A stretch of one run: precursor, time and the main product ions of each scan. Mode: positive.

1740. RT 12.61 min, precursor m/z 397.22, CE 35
ProductMz	relative abundance
205.99	23
223.19	181
251.18	1000
260.21	108
361.37	74
379.35	38

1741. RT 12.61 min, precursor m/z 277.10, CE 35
ProductMz	relative abundance
101.90	23
129.94	175
147.98	1000
214.04	25
241.15	28
259.14	128
260.17	84

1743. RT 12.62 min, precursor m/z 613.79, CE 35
ProductMz	relative abundance
204.06	100
337.06	132
359.19	119
379.23	250
382.17	144
386.39	154
392.17	888
395.30	404
401.15	94
426.29	124
442.20	118
445.09	457
446.19	317
448.47	406
467.23	190
485.39	108
494.99	120
495.99	135
496.92	623
497.88	853
499.14	470
500.11	327
501.17	186
504.95	166
539.92	109
544.45	86
553.34	221
554.18	150
555.20	413
556.24	531
577.65	877
580.49	110
584.38	206
594.29	100
595.06	245
596.24	1000

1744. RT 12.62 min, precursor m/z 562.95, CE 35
ProductMz	relative abundance
209.39	83
262.90	69
284.36	58
296.25	303
322.19	164
327.88	90
340.73	53
342.23	45
343.10	367
344.24	855
345.33	50
346.86	93
359.32	240
361.27	55
372.32	52
373.94	42
394.19	59
397.23	68
405.32	76
411.21	64
416.17	255
424.17	196
435.13	250
443.86	103
444.89	252
446.19	343
447.27	1000
448.14	295
457.50	94
501.88	42
504.24	243
505.20	57
524.70	53
544.89	865
547.21	79
554.55	186

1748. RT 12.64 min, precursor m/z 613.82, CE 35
ProductMz	relative abundance
331.01	139
359.12	397
388.21	224
392.35	164
399.50	243
425.88	449
440.44	268
441.54	186
445.15	463
447.50	265
453.42	169
459.17	186
463.20	501
465.18	242
476.36	175
483.97	175
488.18	143
494.19	241
496.23	554
498.09	787
498.88	164
501.16	216
504.87	562
544.88	191
553.34	281
554.15	279
555.14	882
556.37	1000
560.24	201
568.05	155
576.22	452
577.30	235
578.15	627
595.41	371
596.24	521
604.25	249

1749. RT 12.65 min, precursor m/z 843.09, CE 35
ProductMz	relative abundance
383.91	212
407.53	199
420.41	168
446.41	1000
497.65	215
501.48	264
545.56	155
557.34	165
566.24	407
567.36	832
595.47	155
596.48	270
616.11	115
641.04	152
646.45	209
655.14	105
687.38	190
690.05	197
694.74	168
696.69	105
725.21	511
760.69	193
768.15	111
776.11	332
782.03	140
782.95	236
784.85	269
803.96	177
804.93	153
805.95	249
807.19	792
813.63	165
823.32	136
825.51	969
826.88	115
833.80	328

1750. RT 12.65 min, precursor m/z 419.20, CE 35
ProductMz	relative abundance
169.15	42
245.18	302
272.33	56
273.23	377
291.30	70
374.40	91
375.31	20
382.83	21
384.39	32
402.25	1000

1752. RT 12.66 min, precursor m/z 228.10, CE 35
ProductMz	relative abundance
109.99	42
156.07	622
182.03	669
209.96	1000

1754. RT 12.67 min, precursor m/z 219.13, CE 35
ProductMz	relative abundance
129.06	753
129.98	25
146.98	154
156.02	33
183.05	37
201.05	1000
202.13	75

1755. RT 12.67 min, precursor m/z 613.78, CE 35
ProductMz	relative abundance
272.32	205
337.20	571
359.42	574
368.30	358
379.14	344
380.42	318
392.31	465
409.29	351
428.11	291
438.94	263
441.50	304
442.47	217
446.35	380
447.96	435
448.61	307
451.72	219
463.33	335
466.25	414
473.82	235
476.60	236
484.47	352
485.16	369
495.19	289
496.16	350
498.04	737
516.21	237
555.13	960
556.21	1000
562.52	307
567.76	480
575.16	644
577.03	821
577.99	222
595.48	459
596.39	286
605.25	381

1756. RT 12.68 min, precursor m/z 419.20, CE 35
ProductMz	relative abundance
168.98	24
245.22	271
272.09	56
273.08	316
291.15	46
374.29	110
383.00	34
384.25	57
401.09	31
402.33	1000

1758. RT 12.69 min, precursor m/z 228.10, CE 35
ProductMz	relative abundance
110.07	47
156.01	623
181.99	647
210.07	1000

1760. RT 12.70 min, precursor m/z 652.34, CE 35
ProductMz	relative abundance
453.38	48
464.43	54
492.31	31
510.43	38
535.46	182
536.40	25
563.45	114
564.54	58
581.41	1000
582.55	66
617.39	84
618.37	145
634.43	195
635.43	288
636.52	49

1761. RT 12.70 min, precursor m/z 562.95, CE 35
ProductMz	relative abundance
191.40	132
263.14	40
314.43	37
318.24	497
328.06	110
343.00	221
344.17	190
371.26	91
373.33	304
382.11	170
401.15	74
404.28	50
408.32	130
425.41	124
429.33	589
443.27	225
445.54	73
447.32	1000
448.00	146
457.22	348
484.59	112
485.92	128
496.08	82
499.11	59
503.22	85
503.92	78
505.33	228
516.91	62
519.49	104
524.55	219
526.54	295
527.38	126
543.27	138
545.55	151

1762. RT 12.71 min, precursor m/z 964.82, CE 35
ProductMz	relative abundance
401.82	787
905.85	925
919.78	820
928.31	1000
947.72	665

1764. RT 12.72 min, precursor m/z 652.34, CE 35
ProductMz	relative abundance
453.34	43
464.44	51
492.27	50
510.40	42
535.38	229
536.40	37
563.40	161
564.31	46
581.42	1000
582.50	87
592.17	60
607.55	23
617.41	68
618.37	150
634.48	140
635.49	251

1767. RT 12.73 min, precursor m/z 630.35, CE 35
ProductMz	relative abundance
218.58	28
343.20	32
364.26	27
382.37	143
395.74	26
399.21	126
425.23	20
453.29	252
467.40	39
470.27	169
481.40	25
496.46	38
502.27	33
506.38	43
507.39	27
524.42	1000
530.27	59
541.32	93
550.55	48
559.49	88
568.24	47
569.95	58
578.43	80
594.17	85
595.53	110
596.64	137
607.39	27
612.22	21
613.44	503

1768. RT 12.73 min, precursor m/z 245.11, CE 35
ProductMz	relative abundance
69.96	116
97.98	23
116.06	52
130.00	59
147.95	793
199.16	199
201.03	78
208.96	45
218.03	29
222.22	27
227.04	1000
236.61	108

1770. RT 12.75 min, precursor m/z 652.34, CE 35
ProductMz	relative abundance
453.35	41
464.37	63
492.34	54
535.48	203
536.53	52
563.38	183
564.52	69
581.44	1000
582.40	114
592.40	38
607.62	28
616.38	32
617.81	49
618.43	89
619.58	28
634.49	167
635.49	278
636.44	26

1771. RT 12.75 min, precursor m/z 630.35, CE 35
ProductMz	relative abundance
311.21	31
365.16	23
382.20	168
399.40	89
408.30	56
409.14	23
413.16	22
425.45	23
431.34	46
453.39	190
470.44	126
496.51	41
502.23	42
506.68	22
512.37	51
514.95	29
524.35	1000
541.40	204
570.54	25
594.16	44
596.10	168
612.73	128
613.44	604

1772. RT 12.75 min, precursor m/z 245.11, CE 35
ProductMz	relative abundance
69.96	91
83.93	24
129.99	81
147.97	1000
177.13	68
183.15	23
199.09	186
200.17	37
201.26	102
217.01	24
227.09	974
228.15	26
236.63	93

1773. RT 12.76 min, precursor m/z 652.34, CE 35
ProductMz	relative abundance
453.41	31
464.42	29
465.45	32
484.33	26
492.36	63
493.55	39
510.38	24
511.43	26
535.38	294
536.44	167
563.43	206
564.45	154
565.60	21
580.79	49
581.43	1000
582.50	761
583.48	31
593.42	24
600.90	22
607.40	34
617.19	106
618.39	209
619.46	107
634.56	215
635.48	457
636.47	231

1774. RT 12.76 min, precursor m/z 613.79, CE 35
ProductMz	relative abundance
208.06	192
221.08	75
310.72	80
337.17	184
368.47	71
379.18	167
392.21	114
393.61	119
401.12	115
409.28	130
448.28	285
458.33	168
460.98	80
466.17	94
481.22	92
484.00	207
485.41	234
496.90	301
498.25	619
501.27	106
508.12	106
516.17	180
531.43	76
532.68	165
542.21	165
550.20	81
554.29	355
555.29	138
556.30	1000
561.23	97
567.10	115
576.55	148
577.33	378
578.21	382
595.84	108
596.49	178

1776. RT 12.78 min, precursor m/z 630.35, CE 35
ProductMz	relative abundance
218.10	59
311.28	22
328.32	21
354.22	25
360.48	23
382.27	202
399.32	84
408.92	27
425.30	27
431.19	25
453.22	217
470.38	145
479.13	25
496.43	52
502.22	90
506.47	37
507.43	22
511.92	40
513.65	25
514.38	48
515.27	21
524.31	1000
541.35	201
559.51	30
570.41	27
578.38	39
585.81	22
594.61	33
595.62	105
596.44	108
613.33	822

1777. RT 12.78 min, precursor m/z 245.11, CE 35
ProductMz	relative abundance
70.01	112
130.02	96
147.97	944
183.22	30
199.13	253
200.21	36
201.21	35
226.04	66
227.17	1000
236.76	71

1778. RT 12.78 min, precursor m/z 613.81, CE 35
ProductMz	relative abundance
307.58	231
346.34	109
378.95	325
391.87	252
393.33	124
409.08	140
409.88	123
427.35	215
428.14	77
439.25	178
458.82	417
463.30	158
467.39	125
485.36	350
495.28	282
496.78	249
498.30	450
507.08	80
512.07	129
517.30	94
524.27	108
534.72	219
547.21	207
549.24	85
554.51	178
555.60	149
556.22	1000
567.33	206
568.92	108
574.98	222
577.04	508
578.48	291
579.54	90
584.93	235
596.37	654
597.35	106

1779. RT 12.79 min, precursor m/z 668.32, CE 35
ProductMz	relative abundance
258.18	139
259.21	116
265.17	61
276.20	57
387.38	53
392.18	100
393.29	138
404.33	456
406.36	51
446.99	58
469.30	43
481.33	57
503.52	98
504.45	98
508.31	180
509.27	94
521.44	1000
533.23	80
539.50	68
551.33	99
552.20	87
553.21	107
561.99	56
579.36	144
590.30	62
597.32	473
598.37	92
606.35	48
610.25	74
624.35	176
629.93	55
632.06	193
633.44	62
634.67	46
650.25	337
651.39	479

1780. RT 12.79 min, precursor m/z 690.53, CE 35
ProductMz	relative abundance
371.24	95
372.32	54
415.45	169
446.35	57
455.50	40
499.42	78
500.59	45
515.43	70
517.32	104
518.45	43
525.43	46
541.56	53
543.30	394
544.45	113
552.91	30
561.32	601
562.40	146
570.85	52
571.98	61
574.07	80
577.47	28
579.87	28
580.49	35
589.48	41
626.63	28
631.01	30
632.04	35
632.99	37
637.69	29
644.38	41
646.42	1000
647.44	268
654.15	85
672.41	179
673.51	74
681.93	117

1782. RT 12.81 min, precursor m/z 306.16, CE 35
ProductMz	relative abundance
140.08	43
156.97	92
158.03	77
174.08	134
175.11	228
199.88	26
246.08	79
247.12	181
260.19	36
261.20	48
270.17	31
271.09	66
272.12	58
288.16	229
289.21	1000

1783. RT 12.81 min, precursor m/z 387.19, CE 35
ProductMz	relative abundance
129.03	491
130.03	383
139.90	28
147.04	1000
151.02	34
199.99	25
213.02	96
214.25	45
226.18	38
240.07	99
241.04	70
250.21	27
258.20	156
259.74	36
270.14	64
270.88	80
272.08	69
276.29	40
286.09	118
306.34	106
323.20	83
324.43	283
325.49	101
326.95	24
331.10	35
333.33	102
341.32	67
342.22	33
351.18	286
352.34	27
357.02	35
369.31	330
370.22	409
371.11	56
375.01	73
378.18	31

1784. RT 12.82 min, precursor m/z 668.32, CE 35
ProductMz	relative abundance
240.58	34
258.31	26
265.12	69
276.24	27
375.37	49
380.15	29
393.28	212
404.39	339
433.22	37
451.20	51
469.51	109
485.38	30
492.36	31
500.25	47
503.86	30
509.36	103
510.37	34
520.01	42
521.38	1000
534.54	44
539.79	88
551.60	276
555.27	83
578.40	71
597.44	226
598.28	36
606.36	132
608.50	48
611.03	71
624.37	90
630.44	55
632.09	82
634.01	24
636.05	51
650.28	235
651.35	82

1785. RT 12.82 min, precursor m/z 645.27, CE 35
ProductMz	relative abundance
204.02	38
226.09	27
262.18	77
366.04	58
406.44	45
424.25	341
442.09	26
471.26	58
497.34	29
510.11	31
516.30	57
529.26	229
563.95	21
570.82	41
587.47	40
592.41	23
609.16	141
627.20	1000
628.33	24

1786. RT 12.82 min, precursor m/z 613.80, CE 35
ProductMz	relative abundance
282.17	294
333.19	144
337.16	230
339.78	235
375.09	130
392.12	133
402.07	148
410.63	454
425.91	438
436.96	206
446.38	380
447.33	183
448.37	173
458.80	138
466.37	329
471.43	142
479.30	115
484.40	264
485.35	451
496.11	305
497.13	307
498.37	722
499.27	333
534.49	162
538.85	164
553.26	283
554.12	102
555.48	863
556.30	1000
567.10	111
575.08	321
577.74	406
578.42	387
587.30	394
595.46	401
596.29	940

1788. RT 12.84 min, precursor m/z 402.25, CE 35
ProductMz	relative abundance
270.34	96
288.31	31
367.49	30
368.37	41
385.27	1000

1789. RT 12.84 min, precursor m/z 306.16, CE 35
ProductMz	relative abundance
140.08	36
157.14	117
158.14	67
174.04	140
175.06	201
201.15	30
244.22	29
246.21	78
247.18	147
260.05	31
269.90	30
271.24	105
272.26	56
288.18	268
289.24	1000

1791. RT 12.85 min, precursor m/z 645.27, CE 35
ProductMz	relative abundance
204.07	77
226.09	26
244.04	21
262.19	69
366.17	49
406.26	34
424.26	334
509.97	54
516.26	26
527.04	31
529.33	89
606.90	21
609.10	138
627.12	1000
633.16	33

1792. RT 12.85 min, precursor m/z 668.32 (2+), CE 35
ProductMz	relative abundance
276.26	144
313.93	97
358.44	75
375.05	96
387.41	119
389.22	78
392.43	73
393.23	387
404.31	371
407.31	79
431.27	114
447.09	76
475.64	98
481.15	93
508.57	300
509.36	284
521.37	1000
533.11	264
539.23	72
550.05	134
551.30	112
552.12	152
567.68	82
568.38	116
579.21	85
606.40	185
615.38	298
623.61	88
631.95	184
633.18	230
634.58	124
650.34	505
651.58	404
658.91	111
895.07	145
906.85	86

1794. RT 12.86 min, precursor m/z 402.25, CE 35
ProductMz	relative abundance
270.31	140
368.26	37
385.32	1000

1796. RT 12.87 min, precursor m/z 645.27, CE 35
ProductMz	relative abundance
204.12	45
226.05	32
244.18	27
262.18	90
366.13	113
405.13	21
424.26	377
441.50	25
442.17	25
471.34	52
480.33	22
513.05	26
517.43	20
529.21	89
599.24	33
609.11	129
627.14	1000
627.84	41

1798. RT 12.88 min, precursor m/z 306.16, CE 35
ProductMz	relative abundance
103.96	21
157.06	69
158.05	39
174.13	95
175.14	154
192.12	20
201.19	31
217.24	30
246.19	34
247.06	188
260.13	70
264.27	40
265.16	21
270.17	27
271.26	52
276.05	27
288.09	258
289.22	1000

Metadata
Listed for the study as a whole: food metagenome, blank sample
Instrument: LTQ-FT (Thermo Fisher Scientific)
Sample: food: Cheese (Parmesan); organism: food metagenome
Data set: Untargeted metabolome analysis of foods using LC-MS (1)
